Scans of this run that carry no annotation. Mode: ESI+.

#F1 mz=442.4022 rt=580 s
1) 242.211/100
2) 270.242/85
3) 298.275/27
4) 271.246/24
5) 199.167/19
6) 316.283/16
7) 215.187/14
8) 439.297/12
9) 198.188/12
10) 308.889/12
11) 365.142/11
12) 261.230/11
13) 368.217/11
14) 121.102/11

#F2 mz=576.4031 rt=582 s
1) 574.398/100
2) 303.158/70
3) 571.859/67
4) 383.269/65
5) 301.134/58
6) 565.367/58
7) 574.761/58
8) 239.167/57
9) 442.867/57
10) 495.128/57
11) 205.122/55
12) 299.152/54
13) 539.399/54
14) 263.166/53

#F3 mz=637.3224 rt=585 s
1) 545.253/100
2) 619.291/56
3) 546.257/56
4) 226.947/40
5) 499.209/39
6) 560.270/37
7) 587.268/36
8) 477.225/30
9) 620.299/29
10) 460.212/26
11) 559.267/26
12) 362.920/26
13) 573.241/25
14) 478.230/25

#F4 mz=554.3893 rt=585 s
1) 551.357/100
2) 552.364/85
3) 277.112/72
4) 135.086/66
5) 534.726/66
6) 219.108/62
7) 200.068/60
8) 484.762/60
9) 329.216/59
10) 551.848/58
11) 541.958/55
12) 125.134/52
13) 232.131/52
14) 351.183/52

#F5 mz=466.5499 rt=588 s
1) 464.372/100
2) 367.322/55
3) 265.954/48
4) 429.286/48
5) 463.762/44
6) 214.248/41
7) 332.834/35
8) 463.273/34
9) 153.157/32
10) 186.083/31
11) 267.257/31
12) 360.199/31
13) 424.320/31
14) 431.124/31

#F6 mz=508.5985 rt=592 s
1) 506.544/100
2) 492.551/88
3) 506.574/87
4) 293.308/77
5) 337.180/75
6) 141.073/72
7) 287.144/70
8) 142.063/68
9) 415.771/67
10) 467.368/67
11) 172.116/65
12) 198.164/65
13) 335.858/64
14) 365.153/64

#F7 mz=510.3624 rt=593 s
1) 508.579/100
2) 508.357/13
3) 256.299/9
4) 507.307/8
5) 195.130/7
6) 508.311/7
7) 172.866/7
8) 507.820/7
9) 317.085/7
10) 279.716/7
11) 465.296/6
12) 492.562/6
13) 194.119/6
14) 232.128/6

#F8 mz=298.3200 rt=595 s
1) 128.065/100
2) 149.135/93
3) 171.198/93
4) 274.149/91
5) 163.073/87
6) 211.024/78
7) 110.104/69
8) 256.175/67
9) 183.138/64
10) 184.891/45

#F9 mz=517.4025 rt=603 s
1) 515.444/100
2) 380.862/44
3) 510.206/42
4) 189.093/39
5) 497.448/39
6) 515.396/38
7) 314.984/38
8) 515.773/38
9) 121.106/35
10) 225.073/35
11) 307.244/35
12) 226.952/35
13) 514.422/35
14) 442.186/34

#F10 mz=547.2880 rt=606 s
1) 503.288/100
2) 545.376/98
3) 517.265/93
4) 476.221/89
5) 518.264/85
6) 545.453/81
7) 544.538/78
8) 262.257/75
9) 344.192/68
10) 475.219/68
11) 236.935/67
12) 477.219/66
13) 478.242/64
14) 517.232/62

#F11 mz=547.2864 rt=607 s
1) 476.252/100
2) 478.236/98
3) 545.363/91
4) 447.176/86
5) 477.252/78
6) 473.205/77
7) 462.201/75
8) 505.259/71
9) 543.368/71
10) 460.256/70
11) 488.266/70
12) 517.246/70
13) 293.042/69
14) 519.288/69

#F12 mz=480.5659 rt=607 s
1) 416.014/100
2) 477.362/96
3) 413.264/90
4) 298.275/88
5) 341.266/86
6) 441.273/80
7) 46.938/78
8) 342.035/78
9) 371.157/78
10) 265.973/76
11) 478.372/74
12) 172.113/73
13) 183.111/73
14) 228.274/73

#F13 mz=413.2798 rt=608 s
1) 410.471/100
2) 411.473/79
3) 371.385/42
4) 219.202/41
5) 371.162/41
6) 123.116/40
7) 301.138/39
8) 411.251/38
9) 355.230/36
10) 366.138/36
11) 371.351/36
12) 135.112/34
13) 370.308/34
14) 271.155/33

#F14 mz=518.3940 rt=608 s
1) 361.191/100
2) 473.315/89
3) 305.128/48
4) 249.067/43
5) 417.258/31
6) 474.320/30
7) 362.198/22
8) 515.439/21
9) 451.368/17
10) 293.182/15
11) 307.140/13
12) 313.068/13
13) 139.038/12
14) 418.254/12

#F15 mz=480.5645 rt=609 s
1) 413.263/100
2) 311.187/93
3) 254.283/50
4) 339.904/50
5) 477.382/50
6) 210.960/47
7) 144.979/45
8) 196.108/44
9) 381.234/43
10) 256.301/42
11) 441.284/42
12) 243.281/40
13) 282.332/40
14) 381.324/40

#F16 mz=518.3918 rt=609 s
1) 473.318/100
2) 361.192/87
3) 305.128/84
4) 474.319/47
5) 451.386/24
6) 226.945/23
7) 249.068/23
8) 362.189/23
9) 306.132/22
10) 417.259/21
11) 516.365/20
12) 515.444/19
13) 170.096/19
14) 418.259/17

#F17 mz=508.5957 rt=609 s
1) 465.288/100
2) 306.898/80
3) 505.433/73
4) 209.034/67
5) 469.371/66
6) 505.307/60
7) 256.299/58
8) 203.100/57
9) 506.425/56
10) 119.955/52
11) 270.317/51
12) 402.267/49
13) 505.362/49
14) 305.171/48

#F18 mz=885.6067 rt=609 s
1) 495.297/100
2) 494.562/72
3) 496.306/66
4) 495.569/35
5) 413.264/32
6) 497.303/14
7) 414.262/14
8) 237.146/11
9) 882.625/11
10) 398.259/11
11) 207.105/10
12) 226.957/10
13) 158.970/10
14) 184.885/10

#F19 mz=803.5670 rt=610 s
1) 413.266/100
2) 414.270/33
3) 302.135/11
4) 301.138/11
5) 410.467/9
6) 226.954/8
7) 365.130/7
8) 569.330/7
9) 576.404/7
10) 733.557/7
11) 189.032/6
12) 192.115/6
13) 671.103/6
14) 252.225/6

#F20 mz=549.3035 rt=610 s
1) 547.271/100
2) 547.393/42
3) 477.219/18
4) 475.215/15
5) 479.236/14
6) 305.138/14
7) 476.215/13
8) 476.260/13
9) 435.251/13
10) 448.225/13
11) 449.101/12
12) 473.207/12
13) 200.170/12
14) 517.143/12

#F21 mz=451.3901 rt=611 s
1) 413.262/100
2) 414.265/31
3) 190.117/28
4) 448.768/26
5) 228.228/24
6) 391.204/22
7) 272.209/22
8) 448.290/21
9) 381.345/21
10) 205.986/20
11) 325.246/20
12) 384.201/20
13) 223.130/19
14) 449.300/19

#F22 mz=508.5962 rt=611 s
1) 171.058/100
2) 226.954/85
3) 139.116/74
4) 257.320/70
5) 257.793/69
6) 501.713/58
7) 399.669/57
8) 207.988/53
9) 125.110/52
10) 269.301/51
11) 270.307/49
12) 295.990/49
13) 343.134/49
14) 199.177/48

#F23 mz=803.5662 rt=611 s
1) 413.264/100
2) 414.271/21
3) 226.954/19
4) 466.554/14
5) 282.717/12
6) 516.912/12
7) 172.114/11
8) 217.092/11
9) 495.319/10
10) 220.930/10
11) 319.102/10
12) 381.269/10
13) 551.349/10
14) 709.422/10

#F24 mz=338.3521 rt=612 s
1) 321.315/100
2) 282.273/38
3) 303.304/32
4) 149.132/31
5) 170.158/27
6) 109.101/26
7) 240.231/25
8) 135.117/22
9) 177.163/21
10) 195.176/19
11) 128.122/18
12) 137.132/18
13) 303.342/18
14) 304.308/18

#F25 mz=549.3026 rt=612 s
1) 547.268/100
2) 461.236/59
3) 477.221/44
4) 547.393/42
5) 447.216/38
6) 476.228/34
7) 413.256/31
8) 433.232/31
9) 521.286/31
10) 305.132/30
11) 433.197/29
12) 236.097/28
13) 414.174/28
14) 462.231/27

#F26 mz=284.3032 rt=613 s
1) 97.058/100
2) 124.121/92
3) 243.884/92
4) 246.952/92
5) 260.099/90
6) 201.044/88
7) 188.029/86
8) 177.113/84
9) 215.903/84
10) 238.181/82
11) 241.067/82
12) 238.249/78
13) 266.277/78
14) 136.969/76

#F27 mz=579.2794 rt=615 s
1) 505.254/100
2) 535.271/89
3) 551.259/81
4) 503.247/73
5) 576.427/69
6) 506.232/68
7) 243.170/65
8) 536.266/60
9) 504.246/57
10) 421.236/56
11) 576.387/56
12) 420.228/51
13) 306.891/50
14) 456.253/50

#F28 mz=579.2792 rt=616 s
1) 535.268/100
2) 536.272/72
3) 503.240/71
4) 537.282/61
5) 576.435/45
6) 461.229/43
7) 226.948/40
8) 553.287/40
9) 505.251/39
10) 420.231/37
11) 507.271/37
12) 538.295/37
13) 306.922/34
14) 432.236/34

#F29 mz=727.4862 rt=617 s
1) 724.522/100
2) 725.526/96
3) 452.306/59
4) 226.949/52
5) 725.426/51
6) 556.336/50
7) 660.803/44
8) 592.809/42
9) 327.277/39
10) 232.875/38
11) 493.328/38
12) 575.392/38
13) 237.116/37
14) 295.193/37

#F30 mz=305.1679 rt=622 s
1) 303.107/100
2) 289.171/96
3) 235.002/83
4) 225.909/81
5) 193.089/74
6) 303.168/48

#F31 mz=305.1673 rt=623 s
1) 303.170/100
2) 226.960/64
3) 303.133/54
4) 125.984/52
5) 232.134/49

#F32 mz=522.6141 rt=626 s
1) 520.583/100
2) 270.314/90
3) 184.888/76
4) 252.879/70
5) 456.838/67
6) 388.847/54
7) 306.888/53
8) 489.313/47
9) 519.372/41
10) 320.832/40
11) 354.822/37
12) 385.275/37
13) 250.912/36
14) 265.058/36

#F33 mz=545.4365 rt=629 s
1) 543.388/100
2) 542.552/79
3) 543.758/79
4) 226.961/77
5) 334.171/65
6) 430.835/62
7) 146.115/55
8) 389.851/55
9) 162.130/54
10) 369.203/54
11) 481.273/54
12) 142.058/52
13) 476.330/52
14) 121.060/51

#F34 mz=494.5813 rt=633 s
1) 492.401/100
2) 226.953/72
3) 242.284/30
4) 270.243/28
5) 452.485/18
6) 452.360/16
7) 451.358/14
8) 271.241/13
9) 362.922/13
10) 425.358/12
11) 490.577/12
12) 357.729/12
13) 492.550/12
14) 465.473/11

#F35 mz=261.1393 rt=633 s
1) 217.160/100
2) 203.180/76
3) 259.122/76
4) 162.987/63
5) 176.023/59

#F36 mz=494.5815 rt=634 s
1) 492.402/100
2) 270.242/58
3) 271.245/15
4) 226.952/14
5) 492.548/11
6) 226.217/5
7) 270.314/5
8) 451.359/4
9) 271.893/4
10) 135.115/3
11) 359.150/3
12) 245.143/3
13) 492.803/3
14) 301.079/3

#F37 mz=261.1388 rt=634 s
1) 259.114/100
2) 259.078/80
3) 175.127/72
4) 213.881/68
5) 246.189/68
6) 174.114/63
7) 259.156/60
8) 178.985/52
9) 258.282/48

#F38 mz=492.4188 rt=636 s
1) 270.242/100
2) 271.245/18
3) 298.269/6
4) 272.244/5
5) 242.208/5
6) 243.216/4
7) 312.826/4
8) 490.816/3
9) 270.322/3
10) 127.088/3
11) 111.113/3
12) 217.104/3
13) 453.790/3
14) 97.064/3

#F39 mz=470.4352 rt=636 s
1) 270.242/100
2) 271.246/20
3) 288.251/12
4) 467.539/6
5) 468.542/6
6) 227.199/5
7) 239.876/5
8) 298.274/5
9) 153.064/5
10) 438.261/4
11) 242.217/4
12) 268.834/4
13) 129.986/4
14) 179.142/4

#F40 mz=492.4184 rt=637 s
1) 270.242/100
2) 271.245/27
3) 298.271/8
4) 226.952/4
5) 242.208/4
6) 489.350/3
7) 490.520/3
8) 243.215/3
9) 453.783/3
10) 489.803/3
11) 242.287/3
12) 272.248/3
13) 226.216/3
14) 300.282/3

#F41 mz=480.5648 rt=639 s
1) 441.296/100
2) 270.324/28
3) 442.296/22
4) 477.384/22
5) 311.939/21
6) 280.853/19
7) 429.047/19
8) 464.378/18
9) 242.286/17
10) 439.282/17
11) 265.963/16
12) 266.967/16
13) 443.308/16
14) 276.156/16

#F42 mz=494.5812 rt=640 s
1) 492.401/100
2) 270.240/48
3) 226.952/21
4) 271.245/15
5) 326.309/10
6) 214.181/7
7) 492.547/6
8) 226.213/5
9) 453.826/5
10) 242.210/5
11) 327.312/5
12) 452.474/4
13) 362.922/4
14) 242.282/4

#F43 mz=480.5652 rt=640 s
1) 441.294/100
2) 442.303/43
3) 254.283/19
4) 347.897/18
5) 286.982/17
6) 441.361/17
7) 477.359/17
8) 297.179/17
9) 228.267/16
10) 415.267/16
11) 268.295/16
12) 392.783/16
13) 420.376/16
14) 478.357/15

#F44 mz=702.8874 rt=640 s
1) 226.949/100
2) 430.916/27
3) 158.962/24
4) 362.931/21
5) 699.583/18
6) 431.917/14
7) 498.896/14
8) 700.577/14
9) 566.895/12
10) 175.074/12
11) 386.862/11
12) 336.934/11
13) 401.947/11
14) 700.327/11

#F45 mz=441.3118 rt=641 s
1) 438.500/100
2) 439.501/77
3) 438.235/36
4) 315.165/33
5) 438.298/33
6) 439.253/26
7) 306.889/25
8) 371.163/24
9) 395.253/22
10) 390.216/21
11) 226.948/20
12) 286.827/18
13) 238.908/18
14) 278.041/17

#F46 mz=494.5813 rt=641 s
1) 492.399/100
2) 270.242/74
3) 226.951/46
4) 242.285/35
5) 214.178/21
6) 298.270/21
7) 215.178/18
8) 492.293/18
9) 362.929/17
10) 452.481/16
11) 492.555/16
12) 226.226/16
13) 182.191/15
14) 288.922/14

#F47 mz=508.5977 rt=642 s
1) 441.300/100
2) 470.462/100
3) 274.106/88
4) 506.337/85
5) 256.318/74
6) 439.148/74
7) 290.791/66
8) 471.796/66
9) 491.525/66
10) 306.892/63
11) 158.965/62
12) 498.913/60
13) 265.963/59
14) 505.301/58

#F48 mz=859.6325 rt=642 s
1) 441.295/100
2) 442.298/66
3) 226.952/14
4) 443.302/14
5) 457.269/12
6) 660.815/12
7) 430.902/11
8) 320.858/9
9) 378.921/8
10) 721.612/8
11) 791.514/8
12) 256.959/7
13) 264.119/7
14) 272.208/7

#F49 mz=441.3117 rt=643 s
1) 439.508/100
2) 438.506/62
3) 226.947/40
4) 438.239/32
5) 421.892/24
6) 371.164/19
7) 157.943/17
8) 165.090/17
9) 250.174/16
10) 214.260/16
11) 306.900/15
12) 371.309/15
13) 201.863/15
14) 407.212/15

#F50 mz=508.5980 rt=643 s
1) 441.293/100
2) 506.564/25
3) 306.895/25
4) 442.299/24
5) 374.923/20
6) 203.861/18
7) 184.888/17
8) 256.295/17
9) 270.311/17
10) 327.262/17
11) 385.185/17
12) 130.994/16
13) 443.294/16
14) 226.951/16

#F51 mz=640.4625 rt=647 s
1) 226.950/100
2) 637.970/77
3) 158.960/61
4) 637.439/53
5) 638.454/53
6) 573.430/52
7) 557.432/50
8) 200.139/46
9) 570.843/43
10) 615.363/43
11) 432.920/41
12) 132.988/40
13) 227.093/40
14) 499.910/40

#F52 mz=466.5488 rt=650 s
1) 464.297/100
2) 463.296/82
3) 463.773/79
4) 127.146/70
5) 464.348/61
6) 362.925/59
7) 425.452/51
8) 167.037/50
9) 140.160/49
10) 253.884/48
11) 420.324/47
12) 444.532/47
13) 184.884/46
14) 401.039/46

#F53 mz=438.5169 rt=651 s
1) 436.354/100
2) 363.888/79
3) 241.037/78
4) 214.255/72
5) 406.222/72
6) 212.246/67
7) 261.108/67
8) 361.205/67
9) 370.386/67
10) 299.356/65
11) 321.856/65
12) 185.075/61
13) 369.181/61
14) 373.103/61

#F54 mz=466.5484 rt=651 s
1) 464.289/100
2) 127.148/85
3) 242.279/77
4) 292.938/65
5) 215.083/54
6) 133.981/48
7) 463.294/47
8) 184.891/46
9) 352.798/44
10) 385.233/44
11) 252.870/43
12) 283.046/42
13) 185.891/41
14) 353.804/41

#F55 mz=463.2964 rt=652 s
1) 463.300/100
2) 226.953/64
3) 158.963/53
4) 294.944/39
5) 428.233/36
6) 214.255/32
7) 149.025/31
8) 271.245/29
9) 393.214/27
10) 286.003/26
11) 293.173/26
12) 419.328/25
13) 127.144/24
14) 243.944/24

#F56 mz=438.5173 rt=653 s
1) 214.258/100
2) 226.952/96
3) 371.161/93
4) 436.854/60
5) 406.719/53
6) 215.263/51
7) 242.287/51
8) 352.801/50
9) 158.963/49
10) 243.288/47
11) 400.346/46
12) 381.748/45
13) 436.231/45
14) 122.059/44

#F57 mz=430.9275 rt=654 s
1) 226.950/100
2) 158.964/28
3) 429.315/16
4) 429.249/9
5) 90.978/9
6) 362.929/7
7) 131.997/6
8) 429.171/6
9) 294.957/5
10) 286.137/5
11) 391.188/5
12) 361.019/5
13) 209.037/4
14) 365.111/4

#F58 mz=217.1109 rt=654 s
1) 206.976/100
2) 176.951/84
3) 141.073/71
4) 215.090/70
5) 110.096/64
6) 149.064/64
7) 215.131/54

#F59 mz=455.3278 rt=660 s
1) 190.088/100
2) 452.480/100
3) 257.286/98
4) 226.952/91
5) 316.158/81
6) 228.165/80
7) 413.268/80
8) 184.890/72
9) 329.163/72
10) 452.419/69
11) 186.913/67
12) 252.871/66
13) 407.346/66
14) 218.920/64

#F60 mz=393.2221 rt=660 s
1) 158.968/100
2) 391.213/57
3) 391.327/40
4) 335.174/39
5) 359.370/38
6) 226.952/37
7) 281.184/35

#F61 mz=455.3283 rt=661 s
1) 453.225/100
2) 412.155/88
3) 216.923/84
4) 252.876/84
5) 381.763/73
6) 388.849/73
7) 270.285/67
8) 453.274/66
9) 190.079/64
10) 231.081/61
11) 259.028/60
12) 453.350/58
13) 141.130/55
14) 436.458/55

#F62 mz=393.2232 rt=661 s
1) 350.809/100
2) 226.953/93
3) 378.333/83
4) 189.027/80
5) 246.996/80
6) 391.187/76
7) 175.069/75
8) 158.967/73
9) 190.983/71
10) 263.166/70
11) 307.942/68
12) 326.115/64
13) 390.275/64
14) 391.369/64

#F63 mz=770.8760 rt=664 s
1) 226.952/100
2) 430.912/47
3) 498.899/28
4) 158.963/23
5) 227.959/19
6) 566.889/15
7) 337.109/13
8) 362.924/13
9) 768.484/11
10) 159.966/11
11) 742.582/10
12) 767.502/10
13) 435.196/10
14) 353.302/10

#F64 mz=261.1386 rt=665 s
1) 259.114/100
2) 259.080/98
3) 259.033/95
4) 117.101/93
5) 259.281/91
6) 221.158/75
7) 259.150/75
8) 258.269/70
9) 259.182/70
10) 195.100/64

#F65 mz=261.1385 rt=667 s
1) 259.157/100
2) 259.080/72
3) 259.118/57
4) 219.017/53
5) 129.894/51
6) 136.960/48
7) 233.106/48
8) 163.114/43
9) 55.020/42
10) 233.894/41
11) 206.224/40
12) 92.965/39
13) 242.181/38

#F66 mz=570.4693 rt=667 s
1) 510.431/100
2) 511.439/63
3) 244.134/46
4) 512.431/39
5) 226.954/34
6) 245.136/34
7) 362.920/34
8) 142.087/33
9) 568.372/24
10) 185.137/24
11) 430.911/23
12) 129.994/22
13) 226.131/21
14) 305.155/21

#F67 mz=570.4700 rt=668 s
1) 510.432/100
2) 511.437/51
3) 244.132/40
4) 245.136/28
5) 362.923/22
6) 226.951/18
7) 454.367/15
8) 431.920/15
9) 512.440/15
10) 272.146/14
11) 501.973/14
12) 251.249/12
13) 289.216/12
14) 227.951/12

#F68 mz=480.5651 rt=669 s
1) 441.297/100
2) 442.292/79
3) 478.266/45
4) 409.335/41
5) 416.392/41
6) 239.247/40
7) 259.111/39
8) 149.025/39
9) 387.454/38
10) 411.412/36
11) 465.864/35
12) 231.090/34
13) 213.009/33
14) 256.300/33

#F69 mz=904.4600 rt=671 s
1) 661.298/100
2) 226.952/99
3) 576.273/62
4) 566.895/50
5) 575.263/42
6) 577.261/31
7) 362.925/29
8) 430.917/26
9) 492.258/26
10) 662.303/25
11) 770.855/24
12) 515.238/23
13) 901.636/23
14) 901.707/21

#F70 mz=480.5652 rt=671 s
1) 441.295/100
2) 128.148/76
3) 268.119/76
4) 339.148/74
5) 214.262/72
6) 462.364/71
7) 295.175/66
8) 345.245/62
9) 275.161/61
10) 336.343/61
11) 123.114/59
12) 223.156/58
13) 365.111/57
14) 415.064/57

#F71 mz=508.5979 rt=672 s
1) 506.562/100
2) 270.315/57
3) 506.354/54
4) 227.122/51
5) 438.234/49
6) 469.340/44
7) 506.480/44
8) 441.770/44
9) 477.280/43
10) 441.296/41
11) 439.206/40
12) 348.150/38
13) 289.123/37
14) 506.312/37

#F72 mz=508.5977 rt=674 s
1) 371.155/100
2) 505.528/89
3) 336.930/87
4) 239.961/84
5) 257.255/83
6) 441.260/73
7) 441.301/73
8) 242.282/71
9) 490.550/70
10) 157.071/68
11) 256.315/67
12) 507.004/67
13) 257.290/65
14) 270.317/64

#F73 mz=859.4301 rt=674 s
1) 226.954/100
2) 280.139/69
3) 857.670/69
4) 857.629/59
5) 185.893/57
6) 158.960/56
7) 374.949/54
8) 857.510/49
9) 417.236/47
10) 221.086/44
11) 249.240/44
12) 193.048/43
13) 513.315/43
14) 619.474/43

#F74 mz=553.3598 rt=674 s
1) 497.279/100
2) 551.353/36
3) 498.279/30
4) 550.631/18
5) 551.498/15
6) 499.282/14
7) 551.625/12
8) 441.218/8
9) 551.053/6
10) 410.180/6
11) 90.887/6
12) 310.327/6
13) 387.147/6
14) 477.306/6

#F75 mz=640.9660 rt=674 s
1) 639.406/100
2) 607.903/13
3) 638.504/13
4) 160.103/12
5) 211.226/12
6) 209.151/11
7) 257.182/11
8) 257.230/11
9) 570.310/11
10) 282.301/10
11) 575.199/10
12) 580.438/10
13) 637.978/10
14) 284.262/10

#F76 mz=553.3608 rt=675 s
1) 497.279/100
2) 498.282/35
3) 551.354/15
4) 499.282/13
5) 551.633/8
6) 550.627/7
7) 441.216/5
8) 507.538/4
9) 551.502/4
10) 442.212/3
11) 455.311/3
12) 551.834/3
13) 501.486/2
14) 550.484/2

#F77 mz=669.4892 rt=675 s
1) 226.951/100
2) 362.923/41
3) 283.262/35
4) 667.402/29
5) 667.580/25
6) 158.965/23
7) 267.966/22
8) 666.573/21
9) 431.238/20
10) 655.617/19
11) 258.768/19
12) 666.989/19
13) 145.101/18
14) 311.313/18

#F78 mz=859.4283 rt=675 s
1) 226.949/100
2) 227.969/49
3) 857.678/47
4) 489.317/44
5) 251.125/41
6) 429.298/41
7) 494.560/41
8) 242.921/40
9) 243.940/40
10) 469.340/39
11) 90.975/36
12) 430.911/36
13) 856.252/36
14) 290.930/35

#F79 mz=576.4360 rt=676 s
1) 520.355/100
2) 475.295/62
3) 363.167/55
4) 419.229/34
5) 521.356/30
6) 364.177/24
7) 307.108/22
8) 251.042/18
9) 507.139/17
10) 574.388/14
11) 476.300/14
12) 308.116/13
13) 522.365/12
14) 573.445/12

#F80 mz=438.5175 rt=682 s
1) 371.161/100
2) 436.504/42
3) 363.990/34
4) 214.251/34
5) 372.234/33
6) 304.126/31
7) 111.117/30
8) 373.225/30
9) 305.206/30
10) 216.178/29
11) 350.200/29
12) 435.303/29
13) 435.951/29
14) 243.281/28

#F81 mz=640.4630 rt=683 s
1) 569.309/100
2) 226.953/69
3) 637.499/63
4) 638.666/63
5) 637.436/53
6) 168.088/52
7) 637.399/52
8) 158.967/51
9) 575.535/50
10) 249.112/50
11) 255.230/49
12) 301.179/49
13) 401.952/49
14) 630.361/49

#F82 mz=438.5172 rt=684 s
1) 315.161/100
2) 371.169/97
3) 336.369/95
4) 357.140/90
5) 373.160/88
6) 243.950/83
7) 369.192/83
8) 66.028/81
9) 322.864/81
10) 416.165/81
11) 346.278/80
12) 400.203/78
13) 321.870/75
14) 282.319/73

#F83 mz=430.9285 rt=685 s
1) 226.952/100
2) 158.964/19
3) 429.316/13
4) 227.954/12
5) 228.954/11
6) 159.967/9
7) 153.056/8
8) 362.696/8
9) 429.269/8
10) 305.119/7
11) 343.000/7
12) 429.239/7
13) 294.938/7
14) 428.225/7

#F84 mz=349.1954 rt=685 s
1) 347.173/100
2) 291.848/66
3) 117.052/65
4) 347.220/56
5) 347.252/53
6) 317.798/44
7) 167.109/42
8) 177.134/41
9) 233.930/41

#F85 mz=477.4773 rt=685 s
1) 270.985/100
2) 475.285/78
3) 474.347/64
4) 475.382/62
5) 475.330/61
6) 154.164/53
7) 243.937/51
8) 475.453/51
9) 333.113/49
10) 441.764/46
11) 475.784/45
12) 155.186/44
13) 331.843/39
14) 413.258/39

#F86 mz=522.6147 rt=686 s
1) 520.432/100
2) 270.242/39
3) 298.273/39
4) 270.317/22
5) 520.581/19
6) 388.849/17
7) 271.242/12
8) 184.889/11
9) 519.829/11
10) 270.167/10
11) 144.084/10
12) 299.277/10
13) 456.831/9
14) 141.168/9

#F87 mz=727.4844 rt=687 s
1) 685.436/100
2) 686.438/95
3) 158.965/53
4) 724.521/42
5) 320.859/41
6) 221.978/33
7) 659.533/33
8) 148.106/31
9) 488.772/31
10) 317.210/29
11) 333.964/29
12) 524.405/29
13) 257.176/28
14) 294.930/28

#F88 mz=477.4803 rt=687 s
1) 339.207/100
2) 475.415/92
3) 311.177/85
4) 474.364/83
5) 139.151/81
6) 407.236/81
7) 242.286/80
8) 475.368/80
9) 115.084/78
10) 371.225/76
11) 191.098/75
12) 437.469/75
13) 439.470/73
14) 441.270/73

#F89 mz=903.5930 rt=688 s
1) 227.005/100
2) 519.368/26
3) 703.030/25
4) 606.434/24
5) 363.009/20
6) 520.373/17
7) 158.998/16
8) 567.015/15
9) 431.010/14
10) 506.348/14
11) 567.046/14
12) 534.395/14
13) 549.415/14
14) 499.027/13

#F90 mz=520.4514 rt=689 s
1) 518.816/100
2) 227.060/76
3) 518.694/76
4) 455.536/64
5) 184.980/62
6) 483.533/59
7) 478.760/51
8) 471.514/50
9) 205.163/49
10) 270.146/49
11) 406.031/49
12) 372.886/48
13) 430.108/48
14) 381.010/47

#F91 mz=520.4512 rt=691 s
1) 518.817/100
2) 455.542/94
3) 184.974/83
4) 518.586/78
5) 517.571/62
6) 517.798/55
7) 137.117/50
8) 517.523/50
9) 518.700/50
10) 123.163/48
11) 321.015/47
12) 388.476/46
13) 518.529/44
14) 504.548/42

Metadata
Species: Cyanobacteria
Acquired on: maXis
Preparation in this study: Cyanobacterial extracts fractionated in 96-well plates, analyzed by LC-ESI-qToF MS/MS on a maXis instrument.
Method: LC-ESI-qToF MS/MS, maXis
Study: Cyanobacteria
